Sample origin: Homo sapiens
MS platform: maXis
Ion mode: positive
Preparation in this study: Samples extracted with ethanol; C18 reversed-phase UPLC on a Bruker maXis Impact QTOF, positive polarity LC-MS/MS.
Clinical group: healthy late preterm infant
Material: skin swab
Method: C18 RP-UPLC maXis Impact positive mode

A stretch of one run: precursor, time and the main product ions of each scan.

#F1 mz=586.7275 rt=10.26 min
117.092 [375]
174.074 [365]
203.093 [401]
232.114 [342]
233.115 [292]
261.137 [297]
351.228 [279]
389.254 [497]
409.269 [281]
409.771 [302]
447.294 [367]
467.313 [307]
505.341 [243]
558.021 [999]

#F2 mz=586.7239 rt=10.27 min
117.091 [454]
174.076 [575]
204.090 [343]
232.118 [510]
249.064 [360]
261.134 [352]
380.758 [378]
389.253 [584]
409.773 [329]
438.295 [374]
447.293 [331]
475.992 [345]
558.020 [999]
563.379 [352]

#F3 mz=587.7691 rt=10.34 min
99.080 [177]
115.076 [273]
117.092 [415]
175.133 [240]
232.114 [191]
558.018 [999]
559.020 [277]
585.068 [161]
586.053 [433]

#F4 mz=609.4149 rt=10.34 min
174.073 [74]
232.111 [32]
249.055 [23]
447.297 [24]
505.332 [28]
609.415 [999]

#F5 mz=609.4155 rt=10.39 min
174.071 [23]
175.069 [16]
203.094 [31]
209.032 [14]
232.116 [31]
233.113 [18]
249.048 [15]
389.256 [22]
409.262 [14]
467.319 [18]
505.337 [20]
539.278 [18]
563.374 [15]
609.416 [999]

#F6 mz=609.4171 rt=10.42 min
117.091 [10]
174.071 [22]
175.074 [17]
203.094 [25]
307.106 [10]
380.246 [12]
389.253 [12]
409.273 [17]
438.292 [17]
447.293 [11]
467.309 [10]
505.338 [12]
563.377 [17]
609.415 [999]

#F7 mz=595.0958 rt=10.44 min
87.046 [425]
99.082 [336]
108.087 [999]
115.077 [530]
117.092 [799]
137.108 [280]
157.123 [403]
166.130 [312]
175.133 [484]
233.177 [382]
389.253 [561]
447.295 [685]
505.340 [448]
563.381 [476]

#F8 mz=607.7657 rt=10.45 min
99.081 [425]
117.092 [528]
155.081 [651]
174.073 [995]
175.071 [520]
175.136 [348]
186.127 [329]
203.094 [999]
204.094 [494]
232.114 [700]
233.115 [348]
261.135 [460]
447.298 [537]
505.339 [496]

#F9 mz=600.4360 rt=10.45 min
351.227 [445]
371.241 [395]
380.247 [692]
389.253 [969]
409.268 [851]
409.771 [403]
438.291 [999]
438.793 [400]
447.296 [830]
467.312 [800]
467.814 [393]
496.336 [523]
505.337 [588]
525.357 [386]

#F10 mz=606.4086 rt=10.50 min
117.090 [653]
155.080 [635]
174.074 [972]
203.094 [707]
232.117 [714]
261.135 [589]
290.157 [516]
328.181 [459]
389.254 [592]
409.265 [540]
438.287 [465]
447.294 [999]
467.814 [540]
505.335 [546]

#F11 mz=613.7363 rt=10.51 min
115.073 [57]
117.091 [55]
174.074 [95]
175.138 [51]
307.112 [54]
389.251 [57]
505.337 [92]
564.388 [68]
609.755 [101]
610.086 [572]
610.419 [999]
610.751 [433]
611.087 [158]
611.411 [116]

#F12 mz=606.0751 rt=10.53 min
117.092 [927]
175.069 [527]
175.133 [701]
203.094 [544]
232.117 [617]
380.244 [463]
389.251 [646]
409.270 [770]
409.775 [475]
438.288 [828]
438.797 [460]
447.297 [999]
448.298 [501]
467.307 [582]

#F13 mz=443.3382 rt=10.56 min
389.176 [47]
441.319 [61]
443.339 [999]

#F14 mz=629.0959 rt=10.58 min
117.094 [22]
174.073 [28]
232.116 [18]
233.117 [21]
261.139 [19]
351.227 [20]
380.752 [17]
389.260 [17]
438.794 [18]
447.293 [20]
505.345 [29]
563.373 [16]
627.424 [18]
629.096 [999]

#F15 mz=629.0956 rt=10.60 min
117.093 [14]
174.073 [23]
175.135 [16]
261.137 [13]
351.227 [14]
380.249 [13]
389.254 [20]
409.270 [20]
438.299 [18]
447.297 [20]
505.325 [15]
563.379 [17]
621.424 [28]
629.097 [999]

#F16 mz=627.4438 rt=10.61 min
174.073 [82]
203.092 [85]
232.118 [67]
261.141 [64]
331.211 [64]
409.264 [86]
438.294 [74]
467.310 [62]
505.338 [99]
542.015 [73]
563.377 [66]
621.426 [66]
624.038 [999]
625.040 [140]

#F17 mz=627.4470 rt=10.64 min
117.092 [100]
174.073 [108]
186.124 [74]
203.094 [111]
232.114 [124]
233.114 [73]
447.294 [129]
467.311 [99]
505.333 [88]
542.014 [84]
563.381 [94]
621.424 [94]
624.036 [999]
625.040 [143]

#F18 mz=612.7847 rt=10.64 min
87.046 [348]
99.082 [405]
108.087 [999]
115.076 [380]
117.092 [905]
137.108 [493]
157.123 [567]
166.128 [359]
175.134 [602]
233.176 [392]
389.254 [557]
447.298 [556]
505.338 [573]
563.379 [480]

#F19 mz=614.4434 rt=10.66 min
87.046 [331]
99.082 [453]
108.087 [867]
115.076 [446]
117.093 [999]
137.108 [460]
157.123 [628]
166.127 [307]
175.135 [607]
233.177 [422]
389.252 [611]
447.295 [667]
505.337 [509]
563.379 [456]

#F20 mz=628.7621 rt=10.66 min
117.091 [21]
174.074 [14]
203.094 [21]
261.132 [16]
380.247 [16]
389.255 [14]
409.271 [12]
438.290 [13]
447.297 [24]
467.313 [13]
505.343 [15]
563.379 [22]
621.426 [14]
628.762 [999]

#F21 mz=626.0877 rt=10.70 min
477.992 [22]
478.997 [30]
540.011 [37]
541.013 [99]
559.021 [37]
622.032 [107]
623.035 [999]
624.038 [199]

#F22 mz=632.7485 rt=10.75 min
175.135 [28]
209.034 [27]
288.878 [25]
447.296 [30]
505.338 [37]
563.381 [35]
621.427 [24]
628.765 [47]
629.098 [639]
629.332 [24]
629.430 [999]
629.766 [495]
630.098 [219]
630.441 [54]

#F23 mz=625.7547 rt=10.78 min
331.956 [26]
393.973 [46]
413.980 [31]
415.975 [28]
455.991 [34]
475.996 [48]
477.990 [61]
540.009 [142]
541.012 [81]
558.020 [58]
559.022 [32]
622.032 [907]
623.035 [999]
624.036 [168]

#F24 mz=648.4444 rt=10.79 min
115.076 [23]
174.073 [38]
204.092 [26]
337.106 [246]
338.110 [80]
380.250 [28]
389.253 [34]
438.290 [29]
438.796 [23]
447.290 [43]
496.836 [25]
505.339 [26]
621.426 [28]
648.443 [999]

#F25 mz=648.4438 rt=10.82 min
174.073 [23]
337.106 [138]
338.111 [25]
380.244 [21]
389.252 [20]
409.269 [20]
438.285 [22]
447.296 [21]
467.310 [34]
496.322 [20]
505.335 [34]
563.379 [19]
621.423 [26]
648.444 [999]

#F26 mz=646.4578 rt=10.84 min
203.095 [291]
232.113 [365]
233.177 [300]
337.106 [999]
380.250 [685]
389.252 [357]
409.271 [609]
438.294 [357]
447.293 [483]
467.308 [451]
496.331 [306]
505.335 [373]
563.379 [331]
621.419 [406]

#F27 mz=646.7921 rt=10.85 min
155.081 [412]
203.092 [558]
337.105 [999]
351.225 [434]
380.251 [423]
389.251 [871]
409.266 [706]
438.289 [668]
447.293 [745]
467.309 [996]
496.334 [697]
505.344 [750]
563.380 [459]
621.420 [718]

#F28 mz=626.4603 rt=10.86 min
117.093 [34]
476.998 [25]
478.995 [37]
540.012 [25]
541.011 [100]
542.011 [27]
559.021 [31]
622.032 [31]
623.035 [999]
623.378 [24]
624.037 [263]

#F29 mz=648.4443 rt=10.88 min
117.093 [13]
337.106 [39]
389.252 [25]
409.267 [18]
438.292 [22]
438.792 [13]
447.295 [30]
467.309 [19]
496.333 [21]
496.831 [14]
505.331 [19]
563.384 [20]
621.420 [20]
648.444 [999]

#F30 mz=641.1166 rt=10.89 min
117.093 [454]
380.248 [796]
389.251 [750]
409.270 [984]
409.770 [527]
438.292 [954]
438.790 [430]
447.295 [999]
467.312 [857]
467.812 [543]
496.333 [690]
505.339 [585]
525.350 [451]
563.379 [476]

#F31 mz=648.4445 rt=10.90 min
203.094 [16]
337.106 [38]
351.227 [17]
380.247 [14]
389.252 [30]
409.270 [24]
438.287 [23]
447.296 [35]
467.312 [20]
496.329 [14]
505.337 [28]
563.379 [22]
621.420 [33]
648.444 [999]

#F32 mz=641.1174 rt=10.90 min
117.092 [533]
380.249 [628]
389.253 [833]
409.268 [858]
409.769 [427]
438.289 [993]
438.790 [497]
447.295 [999]
467.309 [835]
496.331 [657]
496.836 [452]
505.339 [706]
525.352 [467]
563.379 [459]

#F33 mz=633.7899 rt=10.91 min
87.046 [398]
108.087 [999]
115.076 [460]
117.093 [752]
137.109 [427]
157.122 [509]
166.129 [490]
175.133 [733]
233.174 [435]
389.253 [678]
447.296 [755]
505.336 [569]
563.379 [539]
621.419 [407]

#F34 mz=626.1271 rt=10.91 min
117.092 [33]
476.998 [21]
477.992 [21]
478.993 [31]
540.010 [26]
541.011 [96]
559.023 [29]
622.033 [108]
623.034 [999]
624.037 [184]

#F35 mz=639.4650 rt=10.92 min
117.091 [354]
351.226 [362]
371.242 [359]
380.246 [630]
389.252 [689]
409.269 [886]
438.290 [999]
438.791 [461]
447.296 [825]
467.311 [904]
467.812 [406]
496.333 [642]
505.336 [484]
563.376 [395]

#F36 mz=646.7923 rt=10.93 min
117.090 [671]
174.073 [617]
337.108 [763]
380.247 [930]
389.250 [689]
409.270 [938]
438.288 [998]
447.292 [950]
467.311 [828]
467.814 [545]
496.334 [759]
505.338 [616]
563.380 [772]
621.421 [999]

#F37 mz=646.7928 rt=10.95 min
174.072 [587]
203.095 [716]
337.108 [519]
380.247 [605]
389.251 [999]
409.269 [669]
438.288 [676]
447.292 [998]
467.311 [734]
496.332 [487]
496.841 [467]
505.336 [746]
563.376 [547]
621.420 [938]

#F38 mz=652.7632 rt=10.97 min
117.092 [87]
157.124 [66]
232.112 [65]
249.065 [96]
307.109 [81]
337.109 [634]
338.109 [139]
365.139 [62]
505.334 [74]
563.384 [60]
648.781 [170]
649.114 [999]
649.445 [454]
649.778 [263]

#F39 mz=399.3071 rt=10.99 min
95.087 [55]
115.967 [111]
177.982 [73]
396.423 [999]
397.426 [581]
399.309 [876]

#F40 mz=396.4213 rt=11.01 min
396.423 [999]

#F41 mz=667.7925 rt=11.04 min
115.079 [40]
117.093 [25]
175.135 [24]
389.251 [24]
409.269 [24]
438.289 [36]
438.790 [39]
447.298 [33]
496.832 [25]
505.337 [30]
525.355 [25]
554.369 [25]
621.425 [35]
667.791 [999]

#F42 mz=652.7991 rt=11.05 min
108.086 [163]
117.091 [130]
137.104 [98]
175.132 [142]
233.173 [137]
337.107 [999]
338.111 [220]
447.296 [127]
563.383 [136]
621.418 [92]
648.777 [148]
649.111 [398]
649.451 [361]
649.778 [98]

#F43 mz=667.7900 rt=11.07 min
117.093 [22]
371.244 [25]
389.255 [22]
409.269 [39]
438.290 [31]
438.797 [18]
447.297 [61]
467.309 [36]
496.331 [22]
505.336 [24]
525.352 [27]
554.874 [23]
621.423 [41]
667.791 [999]

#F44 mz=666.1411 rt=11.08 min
117.093 [458]
261.134 [478]
351.225 [378]
389.251 [678]
409.270 [665]
438.293 [999]
447.294 [911]
467.313 [460]
496.829 [539]
505.337 [502]
525.350 [612]
554.368 [487]
563.381 [911]
663.474 [412]

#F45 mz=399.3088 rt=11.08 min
115.965 [167]
116.977 [85]
133.974 [89]
396.422 [279]
397.431 [171]
399.310 [999]

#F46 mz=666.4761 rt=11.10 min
117.092 [723]
157.103 [556]
380.246 [709]
389.252 [873]
409.268 [825]
438.290 [950]
447.296 [799]
467.315 [999]
467.810 [598]
496.332 [599]
505.336 [952]
525.349 [738]
525.852 [601]
621.417 [936]

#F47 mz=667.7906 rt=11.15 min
117.091 [29]
175.133 [17]
380.248 [20]
389.250 [25]
409.268 [38]
438.288 [37]
438.789 [17]
447.294 [34]
467.311 [32]
496.334 [31]
505.338 [30]
563.378 [23]
621.417 [25]
667.791 [999]

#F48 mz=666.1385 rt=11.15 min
117.092 [528]
233.175 [457]
313.201 [419]
389.253 [999]
409.270 [557]
438.287 [770]
438.793 [573]
447.294 [874]
467.312 [538]
467.815 [495]
496.333 [654]
505.338 [939]
563.381 [739]
621.420 [493]

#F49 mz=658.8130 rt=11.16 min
117.092 [441]
380.246 [590]
389.253 [650]
409.270 [814]
409.771 [294]
438.289 [999]
447.296 [692]
467.311 [581]
467.813 [304]
496.331 [549]
496.836 [307]
505.338 [477]
525.357 [300]
563.379 [300]

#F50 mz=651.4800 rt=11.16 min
108.087 [748]
115.077 [273]
117.092 [393]
175.134 [325]
233.174 [295]
337.107 [999]
338.112 [271]
389.251 [266]
447.295 [302]
505.336 [279]
621.421 [272]
648.105 [366]
648.444 [571]
648.780 [349]

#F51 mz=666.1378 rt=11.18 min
186.124 [365]
331.210 [419]
380.247 [625]
380.749 [380]
389.253 [599]
409.270 [776]
409.771 [464]
438.289 [603]
447.295 [999]
467.312 [717]
496.331 [550]
505.335 [630]
563.379 [865]
621.419 [674]

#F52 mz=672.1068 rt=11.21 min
174.074 [69]
247.047 [68]
249.066 [72]
307.102 [60]
365.148 [57]
505.333 [44]
621.420 [95]
655.355 [44]
667.786 [68]
668.128 [192]
668.459 [999]
668.794 [551]
669.128 [240]
669.454 [88]

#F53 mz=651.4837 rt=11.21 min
108.086 [466]
115.077 [272]
117.092 [470]
137.107 [318]
157.123 [201]
166.130 [212]
175.135 [301]
337.107 [999]
338.107 [209]
389.251 [202]
447.297 [186]
505.338 [263]
563.379 [256]
621.423 [186]

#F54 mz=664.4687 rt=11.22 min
380.248 [618]
389.253 [830]
409.268 [892]
409.773 [559]
438.289 [939]
438.793 [470]
447.294 [829]
467.310 [999]
467.812 [630]
496.334 [609]
496.832 [439]
505.336 [853]
563.380 [519]
621.420 [783]

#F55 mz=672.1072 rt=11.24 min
249.063 [85]
251.060 [78]
365.142 [57]
389.255 [82]
505.334 [77]
539.279 [51]
563.380 [91]
622.422 [61]
667.789 [82]
668.126 [303]
668.459 [999]
668.794 [734]
669.131 [328]
669.434 [104]

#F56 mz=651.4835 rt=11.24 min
87.046 [177]
99.081 [173]
108.087 [511]
117.092 [450]
137.106 [225]
166.127 [166]
175.134 [298]
233.176 [217]
337.107 [999]
338.113 [220]
389.255 [160]
447.296 [293]
505.337 [198]
621.423 [254]

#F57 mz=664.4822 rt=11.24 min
117.093 [397]
175.135 [447]
351.227 [490]
380.247 [615]
389.253 [551]
409.267 [864]
438.286 [999]
438.788 [423]
447.294 [789]
467.309 [580]
505.337 [890]
525.354 [614]
563.380 [440]
621.421 [419]

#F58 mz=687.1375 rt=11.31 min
261.136 [37]
389.255 [40]
409.266 [86]
409.762 [36]
438.291 [79]
438.793 [52]
447.298 [47]
467.325 [47]
505.337 [50]
563.377 [69]
621.416 [84]
679.461 [55]
680.462 [46]
687.135 [999]

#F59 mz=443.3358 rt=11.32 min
352.681 [204]
353.181 [107]
353.679 [73]
354.179 [89]
389.173 [67]
441.319 [111]
443.337 [999]

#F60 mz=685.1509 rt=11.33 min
351.226 [552]
380.257 [520]
389.252 [582]
409.270 [659]
438.288 [729]
438.790 [752]
447.298 [845]
467.310 [791]
467.818 [552]
496.335 [752]
496.838 [582]
563.375 [764]
621.422 [575]
679.461 [999]

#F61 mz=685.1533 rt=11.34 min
380.250 [582]
389.252 [587]
409.269 [999]
409.769 [455]
438.289 [604]
438.791 [574]
447.293 [731]
467.311 [460]
496.331 [826]
505.340 [533]
525.354 [550]
563.377 [737]
621.426 [430]
679.463 [877]

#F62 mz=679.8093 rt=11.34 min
337.107 [555]
365.136 [999]
366.141 [368]
389.252 [233]
409.270 [221]
438.295 [217]
438.790 [235]
447.291 [154]
467.312 [219]
496.333 [236]
505.335 [162]
676.787 [204]
677.415 [212]
677.458 [184]

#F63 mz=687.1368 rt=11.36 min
380.251 [32]
389.252 [36]
409.269 [47]
438.290 [45]
438.790 [20]
447.296 [36]
467.313 [47]
496.330 [43]
505.339 [27]
525.351 [19]
563.382 [23]
621.423 [29]
679.465 [28]
687.139 [999]

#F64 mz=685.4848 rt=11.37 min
380.246 [632]
389.252 [480]
409.267 [902]
409.772 [518]
438.287 [999]
447.294 [862]
467.315 [848]
496.336 [535]
496.835 [484]
505.337 [680]
554.374 [472]
563.378 [518]
621.420 [805]
679.467 [670]

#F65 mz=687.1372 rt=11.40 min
175.134 [23]
380.248 [24]
389.251 [24]
409.268 [31]
438.289 [45]
438.793 [31]
447.296 [35]
467.310 [33]
505.338 [39]
525.349 [28]
563.379 [38]
621.419 [33]
679.469 [25]
687.138 [999]

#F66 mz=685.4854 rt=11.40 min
380.249 [505]
389.255 [588]
409.270 [660]
409.772 [510]
438.290 [999]
447.297 [757]
467.309 [791]
496.331 [792]
496.831 [436]
505.333 [701]
525.353 [513]
563.380 [567]
621.426 [675]
679.465 [658]

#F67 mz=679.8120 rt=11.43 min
117.092 [336]
175.133 [351]
337.106 [435]
365.139 [999]
380.247 [460]
389.255 [488]
409.270 [762]
438.290 [460]
438.792 [288]
447.295 [511]
467.310 [596]
496.330 [455]
505.336 [421]
525.354 [313]

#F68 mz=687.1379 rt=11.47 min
117.093 [22]
380.248 [27]
389.253 [27]
409.269 [32]
438.289 [48]
447.296 [35]
467.310 [37]
496.332 [31]
505.338 [27]
554.375 [21]
563.375 [23]
621.420 [35]
679.464 [39]
687.138 [999]

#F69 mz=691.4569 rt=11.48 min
174.071 [43]
249.061 [38]
307.102 [32]
423.191 [40]
563.377 [32]
621.414 [42]
679.465 [66]
680.458 [29]
687.136 [50]
687.473 [217]
687.806 [999]
688.143 [577]
688.476 [180]
688.806 [74]

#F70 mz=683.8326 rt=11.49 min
351.228 [503]
380.250 [682]
389.254 [624]
409.267 [920]
438.288 [999]
447.294 [970]
467.311 [903]
467.813 [521]
496.333 [759]
505.338 [809]
554.377 [490]
563.381 [622]
621.416 [596]
679.461 [899]

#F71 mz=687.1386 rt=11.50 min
117.092 [22]
380.248 [37]
389.253 [29]
409.270 [41]
438.290 [44]
438.790 [22]
447.297 [38]
467.311 [46]
496.331 [33]
505.337 [35]
563.380 [29]
621.419 [33]
679.461 [35]
687.138 [999]

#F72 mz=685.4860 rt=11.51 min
380.245 [617]
389.253 [879]
409.268 [653]
409.769 [523]
438.290 [760]
447.295 [721]
467.312 [999]
467.814 [535]
496.334 [665]
505.338 [699]
525.355 [552]
563.380 [549]
621.419 [826]
679.463 [975]

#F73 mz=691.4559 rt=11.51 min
203.094 [47]
209.033 [51]
249.061 [32]
261.135 [31]
365.146 [28]
563.376 [45]
621.424 [44]
687.129 [50]
687.472 [189]
687.806 [999]
688.143 [626]
688.476 [203]
688.812 [60]
691.462 [36]

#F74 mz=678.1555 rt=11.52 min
117.093 [398]
337.108 [420]
351.228 [378]
365.139 [999]
380.248 [648]
389.251 [500]
409.267 [558]
438.289 [782]
447.293 [560]
467.313 [595]
467.814 [513]
496.332 [682]
496.828 [357]
505.335 [392]

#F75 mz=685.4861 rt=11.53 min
117.093 [447]
351.227 [422]
380.247 [444]
389.252 [704]
409.269 [999]
438.290 [721]
447.296 [977]
467.309 [762]
496.334 [656]
505.337 [741]
525.353 [490]
563.381 [609]
621.420 [695]
679.460 [667]

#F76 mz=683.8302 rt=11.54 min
380.249 [675]
389.252 [672]
409.269 [813]
438.293 [808]
438.792 [535]
447.295 [999]
467.310 [943]
467.813 [517]
496.334 [589]
505.339 [770]
525.354 [491]
563.380 [610]
621.418 [621]
679.462 [806]

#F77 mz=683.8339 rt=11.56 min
351.227 [484]
380.249 [818]
389.253 [616]
409.267 [841]
438.289 [999]
447.292 [728]
467.310 [633]
467.808 [670]
496.332 [729]
496.831 [467]
505.337 [785]
563.381 [543]
621.420 [571]
679.463 [841]

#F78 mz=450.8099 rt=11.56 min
115.966 [368]
336.800 [385]
448.286 [385]
449.203 [999]

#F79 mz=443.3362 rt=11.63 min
315.095 [44]
389.172 [63]
399.240 [38]
443.336 [999]

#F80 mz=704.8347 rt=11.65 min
117.092 [288]
175.134 [198]
365.141 [999]
389.252 [230]
409.268 [205]
438.296 [186]
447.293 [275]
467.310 [281]
496.328 [232]
505.339 [194]
525.350 [199]
563.386 [193]
621.415 [305]
679.463 [274]

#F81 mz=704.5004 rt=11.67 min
365.137 [999]
380.245 [342]
409.268 [396]
438.289 [396]
438.790 [299]
447.289 [405]
467.314 [477]
467.812 [249]
496.332 [340]
505.339 [367]
525.355 [416]
563.376 [262]
621.414 [392]
679.465 [437]

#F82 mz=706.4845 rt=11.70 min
365.138 [76]
380.248 [31]
389.252 [27]
409.267 [34]
438.291 [50]
447.291 [34]
467.310 [42]
467.808 [29]
496.332 [38]
496.831 [26]
563.381 [27]
621.423 [31]
679.465 [30]
706.485 [999]

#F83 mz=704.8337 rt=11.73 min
365.137 [642]
380.246 [607]
389.254 [506]
409.269 [759]
438.288 [999]
447.299 [865]
467.312 [787]
467.811 [685]
496.331 [574]
505.334 [423]
525.352 [422]
563.378 [468]
621.423 [429]
679.465 [583]

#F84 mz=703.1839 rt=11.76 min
380.248 [726]
389.254 [753]
409.269 [802]
438.288 [999]
438.794 [556]
447.295 [806]
467.311 [756]
496.330 [523]
496.836 [461]
505.338 [545]
525.349 [537]
563.376 [501]
621.424 [518]
679.460 [766]

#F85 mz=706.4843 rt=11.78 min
365.138 [29]
380.245 [30]
389.250 [28]
409.268 [34]
438.289 [42]
447.296 [25]
467.309 [37]
496.331 [40]
505.337 [24]
525.352 [29]
554.373 [22]
563.377 [29]
679.465 [27]
706.484 [999]

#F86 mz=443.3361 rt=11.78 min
259.035 [58]
389.167 [63]
399.242 [47]
441.326 [75]
443.335 [999]

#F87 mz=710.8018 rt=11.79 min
99.082 [23]
290.162 [27]
305.092 [21]
365.138 [120]
366.141 [49]
621.424 [29]
679.452 [29]
706.490 [43]
706.818 [197]
707.153 [999]
707.487 [678]
707.823 [229]
708.161 [65]
708.484 [22]

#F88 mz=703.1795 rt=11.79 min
380.247 [607]
389.254 [466]
409.268 [768]
409.771 [365]
438.289 [999]
438.792 [416]
447.292 [552]
467.311 [756]
496.332 [529]
525.352 [403]
554.372 [427]
563.379 [372]
621.421 [385]
679.462 [393]

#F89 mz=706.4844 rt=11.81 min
365.137 [30]
380.245 [23]
389.253 [21]
409.267 [45]
438.290 [37]
447.294 [35]
467.310 [39]
467.815 [20]
496.331 [35]
505.335 [36]
563.378 [28]
621.421 [25]
679.464 [38]
706.485 [999]

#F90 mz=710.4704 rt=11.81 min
365.138 [60]
366.139 [26]
706.485 [147]
706.819 [999]
707.153 [557]
707.488 [281]
707.824 [90]
708.161 [34]

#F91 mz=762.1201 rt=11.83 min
705.840 [33]
706.064 [55]
706.150 [999]
706.487 [924]
706.819 [578]
707.151 [390]
707.491 [195]
707.828 [63]
